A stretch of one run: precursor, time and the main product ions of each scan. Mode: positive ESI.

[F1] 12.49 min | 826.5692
# ++++ >50%
184.074
# +++ 20-50%
86.097
# ++ 5-20%
91.932, 125.000, 826.567
# + <5%
60.082, 104.108, 130.160, 185.078

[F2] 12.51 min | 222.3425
# ++++ >50%
98.976, 116.986, 149.024
# +++ 20-50%
134.997
# ++ 5-20%
56.966, 58.066, 91.931, 117.023, 135.033, 158.013, 178.123
# + <5%
73.029, 78.107, 83.020, 106.955, 140.002, 153.044, 163.039

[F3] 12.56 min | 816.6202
# ++++ >50%
184.074
# ++ 5-20%
86.097, 125.000, 758.571, 759.575
# + <5%
60.082, 91.933, 104.107, 185.078

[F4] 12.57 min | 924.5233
# ++++ >50%
184.074
# +++ 20-50%
86.097
# ++ 5-20%
125.000, 185.077, 924.526
# + <5%
71.074, 87.100, 98.985, 104.108

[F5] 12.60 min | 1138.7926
# ++++ >50%
163.112, 267.123, 323.185, 415.175, 527.301
# +++ 20-50%
83.050, 107.049, 199.076, 219.174, 255.138, 471.238, 489.248, 545.311, 841.445
# ++ 5-20%
91.929, 184.074, 297.148, 583.362, 785.388, 823.434, 879.498, 897.506

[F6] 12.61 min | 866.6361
# ++++ >50%
184.074
# ++ 5-20%
86.097, 125.000, 808.586, 809.588
# + <5%
60.082, 71.074, 104.108, 185.077

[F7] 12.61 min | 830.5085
# ++++ >50%
184.074
# +++ 20-50%
86.097
# ++ 5-20%
125.000, 146.982
# + <5%
60.082, 71.074, 98.985, 104.108, 185.077, 647.504, 771.493

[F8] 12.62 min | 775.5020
# ++++ >50%
184.074
# ++ 5-20%
86.097, 125.000, 185.077
# + <5%
59.061, 60.082, 67.055, 69.071, 71.074, 79.055, 81.071, 87.100, 91.055, 91.929, 93.070, 95.086, 104.108, 186.078, 385.275, 386.277, 407.274, 775.504

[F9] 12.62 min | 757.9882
# ++++ >50%
184.074
# ++ 5-20%
86.097, 125.000
# + <5%
60.082, 104.108

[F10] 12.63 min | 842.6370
# ++++ >50%
184.074
# ++ 5-20%
86.097, 125.000, 784.586
# + <5%
60.082, 71.074, 104.107, 185.078, 785.589

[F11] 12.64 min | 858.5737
# ++++ >50%
184.074
# ++ 5-20%
86.097, 125.000
# + <5%
60.082, 71.074, 87.101, 91.931, 104.108, 185.077, 544.342, 545.345, 784.583, 858.575

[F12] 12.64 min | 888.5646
# ++++ >50%
184.074
# ++ 5-20%
86.097, 125.000, 830.521
# + <5%
71.074, 91.928, 91.934, 104.108, 146.982, 185.078, 629.552, 758.575, 806.565, 831.525

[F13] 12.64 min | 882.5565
# ++++ >50%
184.074
# +++ 20-50%
86.097
# ++ 5-20%
125.000, 185.077, 882.545
# + <5%
71.074, 104.108, 146.982, 741.458, 810.601

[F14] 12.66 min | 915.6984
# ++++ >50%
184.074
# ++ 5-20%
86.097, 125.000, 784.586, 785.587
# + <5%
91.932, 95.086, 104.108, 132.905, 146.982, 185.078, 469.326, 655.566, 780.555, 858.550

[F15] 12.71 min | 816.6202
# ++++ >50%
184.074
# ++ 5-20%
86.097, 125.000, 361.274, 758.571
# + <5%
60.082, 67.055, 79.055, 81.071, 91.055, 93.070, 95.086, 104.108, 185.077, 759.573

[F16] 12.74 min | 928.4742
# ++++ >50%
184.074
# +++ 20-50%
86.097
# ++ 5-20%
125.000, 185.077, 928.475
# + <5%
71.074, 91.931, 98.985, 104.108

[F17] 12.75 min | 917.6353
# ++++ >50%
184.074
# ++ 5-20%
86.097, 125.000, 185.078
# + <5%
71.074, 104.107, 146.982, 780.545, 781.543, 858.535, 859.542, 899.617, 900.616, 917.629

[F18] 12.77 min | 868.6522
# ++++ >50%
184.074
# ++ 5-20%
86.097, 125.000, 810.602, 811.605
# + <5%
71.074, 104.108, 185.077

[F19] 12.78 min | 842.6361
# ++++ >50%
184.074
# ++ 5-20%
86.097, 125.000, 784.586, 785.589
# + <5%
60.082, 71.074, 104.108, 185.077

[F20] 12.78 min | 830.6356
# ++++ >50%
184.074
# ++ 5-20%
86.097, 125.000, 772.587
# + <5%
60.082, 71.074, 104.108, 146.982, 185.077, 773.588

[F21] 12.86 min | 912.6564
# ++++ >50%
184.074
# ++ 5-20%
86.097, 125.000, 854.604, 855.606
# + <5%
71.074, 91.932, 104.107, 185.078

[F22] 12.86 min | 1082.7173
# ++++ >50%
88.113
# +++ 20-50%
1082.720
# ++ 5-20%
341.304
# + <5%
89.116, 91.928, 91.935, 184.074, 742.421

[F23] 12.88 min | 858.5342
# ++++ >50%
184.074
# +++ 20-50%
86.097
# ++ 5-20%
125.000, 146.982, 185.077
# + <5%
60.082, 67.055, 71.074, 71.086, 81.071, 87.100, 91.055, 93.071, 95.086, 186.079, 674.521, 675.524, 798.513

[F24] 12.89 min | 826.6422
# ++++ >50%
184.074
# ++ 5-20%
86.097, 125.000, 768.591
# + <5%
60.082, 71.074, 104.108, 185.077, 769.594

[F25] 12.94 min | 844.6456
# ++++ >50%
184.074
# +++ 20-50%
86.097
# ++ 5-20%
125.000, 786.602
# + <5%
60.082, 71.074, 91.929, 104.108, 185.077, 478.330, 785.587, 787.604

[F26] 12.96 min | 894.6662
# ++++ >50%
184.074
# ++ 5-20%
86.097, 125.000, 836.617, 837.619
# + <5%
71.074, 87.100, 91.934, 104.108, 185.077, 835.608

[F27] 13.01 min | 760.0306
# ++++ >50%
184.074
# ++ 5-20%
86.097, 125.000
# + <5%
60.082, 71.074, 104.108

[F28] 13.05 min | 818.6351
# ++++ >50%
184.074
# ++ 5-20%
86.097, 125.000, 760.586
# + <5%
60.082, 71.074, 104.108, 185.077, 761.590

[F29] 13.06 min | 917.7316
# ++++ >50%
184.074
# ++ 5-20%
86.097, 125.000, 786.603, 787.607
# + <5%
104.108, 185.077

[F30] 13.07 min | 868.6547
# ++++ >50%
184.074
# ++ 5-20%
86.097, 125.000, 810.602, 811.605
# + <5%
71.074, 104.108, 185.077

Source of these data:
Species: Homo sapiens
Instrument: Q-Exactive
Preparation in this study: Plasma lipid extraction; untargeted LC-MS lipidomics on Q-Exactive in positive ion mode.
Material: plasma
Method: positive mode LC-MS, Q-Exactive
Clinical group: normal control
Dataset: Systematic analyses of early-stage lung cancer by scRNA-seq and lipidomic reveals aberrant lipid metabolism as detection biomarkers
